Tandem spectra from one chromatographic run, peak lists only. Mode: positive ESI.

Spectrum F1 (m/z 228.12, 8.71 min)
114.067 | 100;
115.070 | 80;
115.062 | 14;
86.071 | 4

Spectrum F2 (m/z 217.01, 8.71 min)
193.998 | 100;
62.929 | 38;
217.014 | 18;
122.962 | 14;
123.982 | 8;
72.081 | 6;
130.066 | 4;
112.051 | 4;
175.986 | 3;
151.977 | 3;
73.084 | 2

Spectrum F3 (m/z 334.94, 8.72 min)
311.930 | 100;
189.882 | 74;
95.061 | 35;
64.927 | 32;
96.068 | 31;
62.929 | 26;
220.997 | 22;
222.995 | 21;
179.006 | 14;
177.009 | 12;
212.898 | 8;
267.939 | 8;
244.016 | 5;
202.987 | 5;
174.993 | 4;
176.993 | 3;
293.919 | 3;
171.870 | 2;
284.930 | 2;
114.067 | 2;
68.050 | 2

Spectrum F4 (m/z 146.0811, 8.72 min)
86.060 | 100;
84.081 | 38;
146.082 | 27;
87.044 | 6;
62.929 | 6;
69.033 | 5;
122.969 | 3

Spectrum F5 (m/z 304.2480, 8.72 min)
111.117 | 100;
69.070 | 92;
55.055 | 14;
199.168 | 12;
53.003 | 8;
85.029 | 4;
83.086 | 3

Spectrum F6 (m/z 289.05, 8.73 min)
193.998 | 100;
289.048 | 68;
62.929 | 30;
114.066 | 15;
217.014 | 14;
122.962 | 13;
123.982 | 8;
175.987 | 6;
112.050 | 4;
128.071 | 3;
151.977 | 2;
136.977 | 2;
121.965 | 2;
166.004 | 2

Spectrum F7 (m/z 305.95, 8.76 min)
282.929 | 100;
193.998 | 94;
62.929 | 55;
187.883 | 39;
305.947 | 17;
122.962 | 16;
217.014 | 9;
123.982 | 7;
112.050 | 5;
264.920 | 4;
175.988 | 4;
166.004 | 4;
210.900 | 4;
109.966 | 3;
151.977 | 3;
136.977 | 3;
111.116 | 3;
121.967 | 2

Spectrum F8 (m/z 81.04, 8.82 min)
54.034 | 100;
53.998 | 47

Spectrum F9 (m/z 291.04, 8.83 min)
195.997 | 100;
291.043 | 55;
64.928 | 45;
124.959 | 18;
219.013 | 13;
125.980 | 7;
112.050 | 5;
111.964 | 4;
168.002 | 4;
177.985 | 4;
153.974 | 3;
71.061 | 3;
123.965 | 2;
138.976 | 2

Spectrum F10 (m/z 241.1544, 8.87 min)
241.153 | 100;
58.065 | 29;
84.081 | 14;
70.065 | 5;
196.096 | 5;
128.107 | 3;
98.096 | 2;
72.080 | 1;
144.101 | 1

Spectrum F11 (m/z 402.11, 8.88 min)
289.047 | 100;
193.998 | 87;
62.929 | 41;
122.962 | 17;
217.013 | 11;
123.981 | 7;
112.051 | 6;
175.988 | 4;
151.977 | 3;
114.067 | 2;
121.967 | 2

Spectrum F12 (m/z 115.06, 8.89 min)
115.062 | 100;
87.075 | 57;
87.069 | 10;
86.071 | 9;
54.994 | 7;
73.048 | 6

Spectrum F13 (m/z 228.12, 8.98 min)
114.066 | 100;
115.070 | 78;
115.062 | 15;
86.071 | 4

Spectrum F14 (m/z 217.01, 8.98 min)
193.999 | 100;
62.929 | 45;
122.962 | 14;
123.982 | 7;
112.051 | 5;
175.987 | 3;
166.004 | 2;
151.977 | 2;
109.967 | 2;
71.060 | 2;
121.966 | 2

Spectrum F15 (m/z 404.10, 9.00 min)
291.043 | 100;
195.997 | 92;
64.928 | 40;
124.959 | 16;
219.013 | 12;
193.998 | 8;
125.980 | 6;
62.929 | 5;
112.051 | 5;
149.998 | 3;
154.049 | 2;
177.987 | 2;
168.002 | 2;
71.061 | 2

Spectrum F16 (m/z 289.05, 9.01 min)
114.066 | 100;
193.998 | 54;
289.048 | 30;
62.929 | 26;
122.962 | 10;
229.153 | 6;
123.982 | 5;
115.070 | 5;
227.124 | 5;
217.014 | 4;
112.051 | 3;
141.066 | 2;
175.986 | 2

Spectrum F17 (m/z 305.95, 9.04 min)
282.929 | 100;
193.998 | 100;
62.929 | 59;
187.883 | 38;
122.962 | 16;
305.946 | 15;
217.014 | 13;
123.982 | 8;
283.083 | 5;
175.986 | 5;
112.050 | 4;
210.900 | 4;
264.919 | 4;
188.035 | 4;
265.071 | 4;
151.977 | 4;
166.004 | 3;
56.965 | 3;
71.061 | 3

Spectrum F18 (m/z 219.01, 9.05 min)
195.997 | 100;
64.928 | 44;
219.014 | 18;
124.959 | 12;
125.981 | 6;
112.050 | 4;
177.985 | 4;
111.964 | 2;
71.060 | 2;
168.002 | 2;
153.974 | 2;
123.964 | 2

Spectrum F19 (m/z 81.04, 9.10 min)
54.034 | 100;
53.998 | 42

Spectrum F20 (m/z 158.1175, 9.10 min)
158.117 | 100;
98.060 | 40;
116.071 | 22;
70.065 | 16;
56.050 | 9;
55.018 | 8;
98.096 | 7;
58.066 | 7;
112.076 | 6;
112.112 | 3;
67.054 | 2;
84.081 | 2;
102.055 | 2;
99.044 | 2;
72.044 | 2;
57.034 | 1;
71.049 | 1;
55.055 | 1;
72.081 | 1

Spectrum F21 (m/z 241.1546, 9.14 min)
241.153 | 100;
58.066 | 31;
84.081 | 15;
196.096 | 5;
70.065 | 5;
128.107 | 3;
98.096 | 2;
144.101 | 1;
168.101 | 1

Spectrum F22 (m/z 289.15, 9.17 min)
193.998 | 100;
62.929 | 44;
114.066 | 36;
122.962 | 17;
217.014 | 11;
123.982 | 10;
112.051 | 5;
175.986 | 5;
109.966 | 3;
151.977 | 3;
166.004 | 3;
121.965 | 3;
136.977 | 2;
71.060 | 2

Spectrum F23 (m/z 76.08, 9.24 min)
58.065 | 100;
59.073 | 58

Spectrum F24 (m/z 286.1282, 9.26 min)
85.029 | 100;
125.023 | 49;
209.045 | 48;
286.129 | 46;
227.055 | 21;
79.018 | 11;
60.081 | 9;
97.029 | 8;
144.102 | 7;
69.034 | 7;
57.034 | 5;
84.080 | 4;
143.034 | 2

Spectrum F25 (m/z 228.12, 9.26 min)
114.066 | 100;
115.069 | 75;
115.062 | 17;
86.071 | 3;
87.075 | 2

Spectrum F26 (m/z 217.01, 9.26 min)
193.998 | 100;
62.929 | 46;
217.014 | 19;
122.962 | 14;
123.982 | 8;
144.101 | 7;
112.051 | 4;
84.081 | 4;
175.987 | 3;
166.004 | 2;
109.967 | 2;
71.061 | 2;
121.967 | 2

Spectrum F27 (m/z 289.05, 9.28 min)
193.998 | 100;
289.048 | 61;
62.929 | 39;
114.066 | 29;
122.962 | 15;
217.014 | 13;
123.982 | 8;
112.051 | 5;
175.988 | 4;
109.966 | 4;
136.977 | 3;
121.965 | 3;
166.004 | 3

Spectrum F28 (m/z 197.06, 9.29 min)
122.032 | 100;
121.028 | 34;
66.042 | 14;
65.039 | 12;
112.048 | 3

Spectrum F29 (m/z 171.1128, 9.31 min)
125.108 | 100;
171.113 | 82;
84.044 | 24;
130.050 | 11;
84.081 | 10;
108.080 | 9;
57.058 | 9;
125.070 | 7;
96.069 | 6;
56.050 | 5;
96.081 | 5;
72.045 | 4;
81.045 | 4;
95.060 | 3;
89.071 | 2;
58.065 | 2;
97.077 | 2

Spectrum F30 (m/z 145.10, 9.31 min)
62.929 | 100;
121.967 | 99;
58.066 | 12;
85.084 | 10;
59.069 | 9;
103.955 | 6;
84.081 | 5;
99.100 | 2

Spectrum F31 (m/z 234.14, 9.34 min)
187.883 | 100;
210.900 | 46;
62.929 | 35;
169.871 | 5;
130.050 | 3;
197.879 | 2

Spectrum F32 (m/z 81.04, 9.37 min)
54.034 | 100;
53.998 | 27;
67.926 | 3;
52.937 | 2

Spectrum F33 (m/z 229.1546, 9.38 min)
229.153 | 100;
70.065 | 62;
142.087 | 24;
58.065 | 8;
96.081 | 8;
60.081 | 6;
114.055 | 5;
114.091 | 2;
124.075 | 2;
68.049 | 2

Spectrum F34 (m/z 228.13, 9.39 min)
114.067 | 100;
115.069 | 75;
115.064 | 10;
183.068 | 7;
84.081 | 6;
85.084 | 2;
122.068 | 2;
96.044 | 2

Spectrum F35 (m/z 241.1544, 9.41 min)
241.153 | 100;
58.066 | 31;
84.081 | 14;
70.065 | 6;
196.096 | 5;
128.107 | 3;
98.096 | 2;
168.101 | 2;
144.101 | 1;
100.111 | 1

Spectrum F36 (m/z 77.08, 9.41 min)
59.069 | 100;
60.077 | 65;
77.079 | 29

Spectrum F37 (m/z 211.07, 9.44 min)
211.068 | 100;
98.984 | 22;
194.042 | 20;
149.059 | 6;
59.049 | 4;
55.043 | 3

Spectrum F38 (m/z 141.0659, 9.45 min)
81.045 | 100;
123.055 | 86;
95.060 | 50;
141.065 | 25;
68.050 | 6;
54.034 | 4;
99.055 | 3;
96.068 | 3

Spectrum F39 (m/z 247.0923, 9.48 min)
247.093 | 100;
90.055 | 30;
157.061 | 24;
111.055 | 21;
97.029 | 21;
85.029 | 17;
115.039 | 10;
71.013 | 7;
88.039 | 6;
69.034 | 5;
224.036 | 5;
70.029 | 4;
87.055 | 3;
133.061 | 3;
229.081 | 2;
114.066 | 1;
57.034 | 1;
180.045 | 1;
115.069 | 1;
124.087 | 1;
84.044 | 1;
199.070 | 1;
58.065 | 1;
133.049 | 1

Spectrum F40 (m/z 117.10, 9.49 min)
76.076 | 100;
58.065 | 88;
59.073 | 49

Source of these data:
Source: Homo sapiens
Instrument: Q Exactive
Study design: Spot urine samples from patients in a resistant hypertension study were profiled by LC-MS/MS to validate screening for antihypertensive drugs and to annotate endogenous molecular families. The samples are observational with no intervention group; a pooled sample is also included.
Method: pHILIC, Q Exactive, positive mode MS/MS
Clinical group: resistant hypertension patients
Material: urine
Extract: chloroform/methanol/water (1:3:1)
Smoking: NonSmoker
Study: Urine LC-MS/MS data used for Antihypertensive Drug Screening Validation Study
